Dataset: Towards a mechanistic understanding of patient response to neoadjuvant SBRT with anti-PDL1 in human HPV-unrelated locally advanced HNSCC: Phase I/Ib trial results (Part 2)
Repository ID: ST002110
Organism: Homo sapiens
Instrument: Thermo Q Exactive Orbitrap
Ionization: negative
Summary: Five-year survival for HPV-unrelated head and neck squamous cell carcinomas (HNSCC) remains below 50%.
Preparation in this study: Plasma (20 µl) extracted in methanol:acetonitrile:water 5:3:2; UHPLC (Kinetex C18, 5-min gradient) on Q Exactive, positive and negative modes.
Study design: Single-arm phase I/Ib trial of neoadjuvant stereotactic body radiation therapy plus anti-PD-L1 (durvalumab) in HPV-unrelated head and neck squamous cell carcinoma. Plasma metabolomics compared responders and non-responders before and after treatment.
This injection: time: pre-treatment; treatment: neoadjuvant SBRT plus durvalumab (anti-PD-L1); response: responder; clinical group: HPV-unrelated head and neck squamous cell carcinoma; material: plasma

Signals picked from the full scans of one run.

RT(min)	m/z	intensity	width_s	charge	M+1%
1.04	216.900	4.1e4	4	-	-
1.04	708.750	3.8e4	4	-	-
1.04	503.864	3.7e4	3	-	-
1.04	155.045	3.3e4	11	-	-
1.04	650.736	3.0e4	3	-	-
1.04	442.877	2.5e4	4	-	-
1.04	310.775	2.4e4	6	-	-
1.04	675.758	2.3e4	6	-	-
1.04	697.718	2.3e4	4	-	-
1.04	330.959	2.2e4	4	-	-
1.04	702.758	2.1e4	3	-	-
1.04	270.812	1.9e4	13	-	-
1.04	199.097	1.8e4	6	-	-
1.04	649.742	1.6e4	3	-	-
1.04	476.836	1.6e4	2	-	-
1.04	254.817	1.4e4	4	-	-
1.04	169.061	1.1e4	17	-	-
1.04	114.029	1.1e4	27	-	-
1.04	770.750	8.8e3	2	-	-
1.04	93.008	7.9e4	27	-	-
1.04	401.869	2.3e4	4	-	-
1.04	810.707	2.1e4	6	-	-
1.04	186.113	2.0e4	4	-	-
1.04	83.000	1.7e4	6	-	-
1.04	89.013	1.6e4	25	-	-
1.04	376.964	1.6e4	4	-	-
1.04	313.826	1.5e4	15	-	-
1.04	861.708	1.2e4	9	-	-
1.04	359.957	1.2e4	2	-	-
1.04	98.011	1.0e4	5	-	-
1.05	80.000	3.9e4	5	-	-
1.05	118.003	2.4e4	10	-	-
1.05	290.776	9.3e3	4	-	-
1.06	161.947	8.8e3	17	-	-
1.06	764.702	4.1e4	7	-	-
1.06	187.009	3.7e4	11	-	-
1.06	174.991	3.2e4	20	-	-
1.06	231.937	2.4e4	8	-	-
1.06	338.769	2.0e4	4	-	-
1.06	238.834	1.8e4	3	-	-
1.06	188.010	1.5e4	6	-	-
1.06	128.045	1.2e4	7	-	-
1.06	221.946	9.5e3	7	-	-
1.06	230.982	9.1e3	23	-	-
1.06	332.945	8.6e3	11	-	-
1.06	120.953	7.0e3	8	-	-
1.07	196.842	1.6e5	25	-	-
1.07	198.839	9.9e4	7	-	-
1.07	274.972	5.9e4	13	-	-
1.07	160.938	2.6e4	44	-	-
1.07	288.778	2.5e4	11	-	-
1.07	226.830	2.4e4	40	-	-
1.07	208.960	2.4e4	36	-	-
1.07	164.956	2.0e4	16	-	-
1.07	200.836	1.8e4	6	-	-
1.07	248.934	1.6e4	7	-	-
1.07	146.045	1.6e4	7	-	-
1.07	129.018	1.5e4	2	-	-
1.07	218.959	1.4e4	12	-	-
1.07	203.990	1.4e4	19	-	-
1.07	150.947	1.3e4	21	-	-
1.07	288.937	1.2e4	12	-	-
1.07	692.703	1.2e4	2	-	-
1.07	302.952	8.9e3	7	-	-
1.07	119.060	8.4e3	5	-	-
1.07	152.977	2.8e4	9	-	-
1.07	132.981	2.8e4	40	-	-
1.07	145.051	1.9e4	4	-	-
1.07	131.035	1.8e4	17	-	-
1.07	99.007	1.7e4	14	-	-
1.07	282.936	1.6e4	11	-	-
1.07	228.964	1.5e4	12	-	-
1.07	150.953	1.5e4	40	-	-
1.07	147.030	1.4e4	30	-	-
1.07	102.987	1.3e4	7	-	-
1.07	180.972	1.3e4	12	-	-
1.07	148.948	1.3e4	12	-	-
1.07	221.958	1.1e4	7	-	-
1.07	280.920	1.1e4	5	-	-
1.07	102.947	9.2e3	39	-	-
1.07	175.951	8.3e3	40	-	-
1.07	220.960	7.4e3	3	-	-
1.07	232.921	6.5e3	3	-	-
1.08	204.919	6.7e3	4	-	-
1.09	267.073	4.1e4	4	-	-
1.09	212.932	8.5e3	12	-	-
1.09	342.959	7.0e3	8	-	-
1.09	206.980	6.9e3	5	-	-
1.10	162.967	3.4e4	39	-	-
1.10	74.960	1.3e4	11	-	-
1.11	160.976	1.7e5	41	-	-
1.11	118.965	1.6e5	12	-	-
1.11	213.001	4.9e4	13	-	-
1.11	214.948	4.6e4	12	-	-
1.11	256.959	3.7e4	13	-	-
1.11	218.982	3.1e4	13	-	-
1.11	224.938	2.9e4	35	-	-
1.11	318.929	2.7e4	13	-	-
1.11	280.989	2.1e4	10	-	-
1.11	296.954	1.7e4	11	-	-
1.11	314.927	1.6e4	10	-	-
1.11	129.018	1.6e4	11	-	-
1.11	226.927	1.5e4	25	-	-
1.11	196.943	1.4e4	11	-	-
1.11	170.960	1.3e4	14	-	-
1.11	248.924	1.2e4	9	-	-
1.11	290.935	1.2e4	8	-	-
1.11	76.969	1.2e4	36	-	-
1.11	260.941	1.1e4	11	-	-
1.11	232.998	1.0e4	37	-	-
1.11	180.921	1.0e4	8	-	-
1.11	108.936	1.0e4	35	-	-
1.11	184.976	9.0e3	14	-	-
1.11	189.931	8.8e3	40	-	-
1.11	270.975	8.6e3	10	-	-
1.11	207.931	8.3e3	3	-	-
1.11	283.068	8.0e3	4	-	-
1.11	348.998	6.6e3	6	-	-
1.11	199.133	5.3e3	3	-	-
1.11	276.919	2.8e4	13	-	-
1.11	246.977	1.3e4	10	-	-
1.11	226.966	1.3e4	10	-	-
1.11	248.978	1.1e4	21	-	-
1.11	180.939	1.0e4	39	-	-
1.11	194.056	8.3e3	6	-	-
1.11	248.909	8.1e3	17	-	-
1.11	238.954	8.0e3	7	-	-
1.11	324.946	6.0e3	8	-	-
1.12	136.931	6.3e4	40	-	-
1.12	130.982	6.0e4	48	-	-
1.12	90.970	3.4e4	9	-	-
1.12	138.928	1.9e4	40	-	-
1.12	95.979	1.0e4	35	-	-
1.12	116.920	9.9e3	10	-	-
1.12	94.970	7.4e3	4	-	-
1.12	264.943	7.4e3	13	-	-
1.12	144.044	7.0e3	3	-	-
1.12	105.959	7.0e3	5	-	-
1.12	270.960	6.5e3	4	-	-
1.12	177.041	5.2e3	4	-	-
1.13	134.972	1.2e4	6	-	-
1.13	203.947	9.9e3	30	-	-
1.13	137.023	8.8e3	7	-	-
1.13	106.927	8.8e3	8	-	-
1.13	290.944	8.7e3	20	-	-
1.13	178.932	7.1e3	6	-	-
1.13	108.055	6.9e3	7	-	-
1.13	246.008	6.7e3	2	-	-
1.14	155.960	1.2e4	8	-	-
1.14	113.059	6.2e3	3	-	-
1.15	130.965	1.2e4	39	-	-
1.15	142.965	9.2e3	6	-	-
1.15	142.995	7.6e3	10	-	-
1.15	190.967	7.1e3	5	-	-
1.15	372.901	4.8e3	5	-	-
1.15	154.025	6.6e3	5	-	-
1.15	115.989	6.3e3	3	-	-
1.18	124.014	5.3e4	40	-	-
1.18	107.011	1.6e4	4	-	-
1.18	98.011	1.0e4	3	-	-
1.19	162.030	7.9e3	39	-	-
1.19	158.035	5.3e3	4	-	-
1.20	124.954	7.4e3	8	-	-
1.20	79.016	7.0e3	3	-	-
1.20	106.003	6.1e3	3	-	-
1.21	234.975	7.8e3	12	-	-
1.21	282.916	6.3e3	8	-	-
1.22	118.925	2.4e4	5	-	-
1.22	231.016	9.6e3	4	-	-
1.22	154.927	7.2e3	16	-	-
1.22	325.818	5.7e3	3	-	-
1.22	270.960	5.7e3	3	-	-
1.22	194.905	2.2e4	36	-	-
1.22	240.910	1.5e4	38	-	-
1.22	259.013	1.4e4	16	-	-
1.22	241.084	8.6e3	13	-	-
1.22	207.105	6.0e3	4	-	-
1.22	346.993	5.2e3	3	-	-
1.23	197.042	2.0e4	13	-	-
1.23	259.119	1.2e4	8	-	-
1.23	204.063	8.8e3	13	-	-
1.23	137.054	8.3e3	33	-	-
1.23	201.076	7.2e3	17	-	-
1.23	101.974	7.0e3	7	-	-
1.23	376.897	6.4e3	4	-	-
1.23	183.102	6.3e3	7	-	-
1.23	96.976	6.2e3	5	-	-
1.23	266.034	6.1e3	5	-	-
1.23	85.064	5.9e3	3	-	-
1.24	230.012	9.1e4	5	-	-
1.24	105.959	7.0e3	9	-	-
1.24	108.044	6.2e3	6	-	-
1.24	128.009	5.0e3	4	-	-
1.25	150.055	7.3e3	8	-	-
1.25	126.943	6.2e3	7	-	-
1.25	136.014	1.7e4	41	-	-
1.25	97.028	6.8e3	14	-	-
1.26	117.019	8.0e3	6	-	-
1.27	153.867	6.4e3	6	-	-
1.28	106.003	6.0e3	6	-	-
1.29	283.068	1.5e4	7	-	-
1.29	161.011	1.0e4	38	-	-
1.29	94.970	8.5e3	9	-	-
1.29	180.859	8.2e3	16	-	-
1.29	144.019	7.9e3	20	-	-
1.29	308.956	7.4e3	9	-	-
1.29	180.041	6.6e3	11	-	-
1.29	109.014	6.4e3	29	-	-
1.29	177.041	6.1e3	4	-	-
1.29	110.969	4.8e3	3	-	-
1.30	190.987	5.4e3	5	-	-
1.31	145.049	5.4e4	13	-	-
1.31	167.031	2.1e4	10	-	-
1.31	99.007	1.6e4	4	-	-
1.31	81.033	1.4e4	9	-	-
1.31	144.040	6.7e3	9	-	-
1.31	207.077	6.0e3	4	-	-
1.31	285.942	5.8e3	10	-	-
1.31	156.920	5.1e3	3	-	-
1.32	90.008	7.8e4	9	-	-
1.32	99.990	5.4e4	6	-	-
1.32	120.019	3.9e4	43	-	-
1.32	109.003	2.7e4	18	-	-
1.32	121.998	1.6e4	18	-	-
1.32	98.011	1.2e4	14	-	-
1.32	154.025	8.7e3	9	-	-
1.33	83.049	1.3e5	10	1	7
1.33	271.080	8.2e4	15	1	11
1.33	108.019	8.2e4	49	-	-
1.33	72.992	7.6e4	55	-	-
1.33	96.008	5.4e4	54	-	-
1.33	206.861	5.3e4	41	-	-
1.33	333.050	2.5e4	12	-	-
1.33	127.013	2.4e4	56	-	-
1.33	96.019	2.1e4	52	-	-
1.33	287.045	2.0e4	11	-	-
1.33	165.041	1.4e4	24	-	-
1.33	139.014	1.1e4	39	-	-
1.33	124.954	8.4e3	11	-	-
1.33	199.097	6.7e3	5	-	-
1.33	325.818	6.7e3	4	-	-
1.33	109.998	6.0e3	12	-	-
1.33	88.987	6.0e4	39	-	-
1.33	183.926	4.4e4	44	-	-
1.33	138.030	3.0e4	48	-	-
1.33	118.925	2.9e4	11	-	-
1.33	261.051	1.5e4	11	-	-
1.33	220.887	1.4e4	48	-	-
1.33	142.025	1.3e4	12	-	-
1.33	85.998	1.1e4	41	-	-
1.33	129.018	1.1e4	8	-	-
1.33	240.870	1.0e4	28	-	-
1.33	104.010	9.9e3	26	-	-
1.33	76.002	9.2e3	26	-	-
1.33	188.010	8.6e3	18	-	-
1.33	116.070	8.5e3	16	-	-
1.33	266.034	8.3e3	6	-	-
1.33	282.916	7.1e3	4	-	-
1.33	115.002	5.9e3	4	-	-
1.33	151.014	5.4e3	9	-	-
1.34	130.050	5.3e3	4	-	-
1.34	98.043	5.0e3	7	-	-
1.35	294.030	2.2e4	16	-	-
1.35	115.014	2.2e4	41	-	-
1.35	243.909	1.1e4	36	-	-
1.35	225.074	1.0e4	18	-	-
1.35	172.940	6.7e3	18	-	-
1.35	159.040	6.6e3	18	-	-
1.35	205.072	6.4e3	5	-	-
1.35	119.060	6.0e3	7	-	-
1.36	232.059	3.7e4	17	-	-
1.36	147.044	3.3e4	14	-	-
1.36	180.066	1.6e4	21	-	-
1.36	131.035	1.2e4	3	-	-
1.36	106.013	7.5e3	16	-	-
1.36	190.050	7.2e3	6	-	-
1.36	172.976	7.1e3	16	-	-
1.36	264.943	6.8e3	8	-	-
1.36	238.870	6.5e3	14	-	-
1.36	112.050	6.5e3	5	-	-
1.36	237.871	5.6e3	3	-	-
1.37	147.019	4.3e3	6	-	-
1.37	178.050	2.6e4	8	-	-
1.37	132.899	2.5e4	30	-	-
1.37	99.007	1.4e4	8	-	-
1.37	116.920	1.2e4	5	-	-
1.37	220.960	8.7e3	35	-	-
1.37	101.974	7.0e3	21	-	-
1.37	235.973	6.0e3	4	-	-
1.37	232.914	5.9e3	7	-	-
1.37	96.027	5.6e3	9	-	-
1.37	143.035	4.9e3	6	-	-
1.38	150.888	1.8e4	31	-	-
1.38	187.987	6.3e3	5	-	-
1.38	87.027	5.3e3	8	-	-
1.38	126.945	5.2e3	6	-	-
1.40	145.941	5.8e3	15	-	-
1.40	138.889	5.8e3	7	-	-
1.41	105.029	4.9e3	4	-	-
1.43	116.053	1.3e4	33	-	-
1.43	191.056	8.7e3	22	-	-
1.43	190.888	7.9e3	18	-	-
1.43	325.818	6.6e3	3	-	-
1.43	180.921	6.5e3	10	-	-
1.43	79.016	5.7e3	10	-	-
1.43	109.998	5.7e3	4	-	-
1.43	199.920	5.3e3	7	-	-
1.44	172.957	2.6e4	37	-	-
1.44	131.035	1.1e4	8	-	-
1.44	348.998	8.1e3	27	-	-
1.44	130.050	6.8e3	2	-	-
1.44	144.102	5.1e3	2	-	-
1.44	106.003	4.8e3	4	-	-
1.44	108.044	4.6e3	3	-	-
1.45	91.029	1.2e5	4	-	-
1.45	129.018	1.1e4	4	-	-
1.45	115.002	5.7e3	8	-	-
1.45	110.969	5.3e3	6	-	-
1.45	196.854	5.3e3	4	-	-
1.45	167.045	5.1e3	3	-	-
1.49	201.112	3.7e4	9	-	-
1.49	129.018	8.8e3	2	-	-
1.49	130.013	6.6e3	26	-	-
1.49	232.914	5.2e3	5	-	-
1.49	210.925	4.9e3	5	-	-
1.50	255.822	1.9e4	23	-	-
1.50	137.891	1.8e4	35	-	-
1.50	154.897	1.1e4	27	-	-
1.50	126.943	5.5e3	7	-	-
1.50	290.775	5.3e3	7	-	-
1.50	256.236	8.9e3	27	-	-
1.50	165.836	8.7e3	20	-	-
1.50	125.023	4.7e3	3	-	-
1.51	285.942	5.1e3	4	-	-
1.51	187.987	4.6e3	4	-	-
1.51	186.953	4.4e3	4	-	-
1.52	148.964	6.4e3	14	-	-
1.53	131.035	1.1e4	4	-	-
1.53	222.884	5.6e3	4	-	-
1.53	146.071	4.3e3	5	-	-
1.54	126.030	2.3e4	52	-	-
1.54	260.023	1.3e4	5	-	-
1.54	129.018	1.1e4	3	-	-
1.54	112.050	6.9e3	12	-	-
1.54	238.954	6.6e3	5	-	-
1.54	109.998	6.5e3	7	-	-
1.54	119.060	5.7e3	19	-	-
1.54	151.014	5.0e3	4	-	-
1.55	94.979	1.9e5	37	-	-
1.55	136.890	1.5e5	30	-	-
1.55	140.985	6.3e4	46	-	-
1.55	88.003	5.9e4	41	-	-
1.55	135.893	5.4e4	35	-	-
1.55	76.987	5.3e4	12	-	-
1.55	195.810	4.2e4	15	-	-
1.55	103.002	3.8e4	15	-	-
1.55	199.804	2.7e4	11	-	-
1.55	117.018	2.4e4	35	-	-
1.55	90.932	2.2e4	40	-	-
1.55	257.819	1.9e4	21	-	-
1.55	114.038	1.2e4	47	-	-
1.55	118.898	1.2e4	38	-	-
1.55	200.880	9.6e3	39	-	-
1.55	118.013	7.7e3	32	-	-
1.55	126.934	6.5e3	12	-	-
1.55	259.816	6.4e3	10	-	-
1.55	92.928	6.2e3	18	-	-
1.55	178.932	6.1e3	11	-	-
1.55	139.039	5.2e3	11	-	-
1.55	204.919	4.9e3	5	-	-
1.55	163.839	8.8e3	25	-	-
1.55	140.001	8.0e3	24	-	-
1.55	239.077	6.5e3	3	-	-
1.55	290.775	5.7e3	10	-	-
1.55	125.060	5.4e3	5	-	-
1.55	231.123	5.3e3	6	-	-
1.55	207.931	5.2e3	3	-	-
1.57	180.041	6.1e3	12	-	-
1.58	159.030	6.3e3	3	-	-
1.59	171.019	9.8e3	40	-	-
1.59	207.105	7.1e3	9	-	-
1.59	116.042	5.6e3	11	-	-
1.59	197.807	5.1e4	11	-	-
1.59	144.029	5.7e3	6	-	-
1.59	116.078	5.0e3	3	-	-
1.60	188.985	1.8e4	8	-	-
1.60	346.993	7.0e3	25	-	-
1.60	96.976	6.9e3	8	-	-
1.62	147.066	7.3e3	11	-	-
1.62	232.921	5.6e3	8	-	-
1.63	187.987	5.2e3	6	-	-
1.63	96.027	4.9e3	7	-	-
1.64	91.029	1.7e5	11	-	-
1.64	74.023	1.3e5	47	-	-
1.64	84.989	9.9e4	24	-	-
1.64	84.008	8.5e4	54	-	-
1.64	100.003	6.7e4	45	-	-
1.64	102.018	4.1e4	34	-	-
1.64	117.054	4.0e4	29	-	-
1.64	193.926	3.9e4	27	-	-
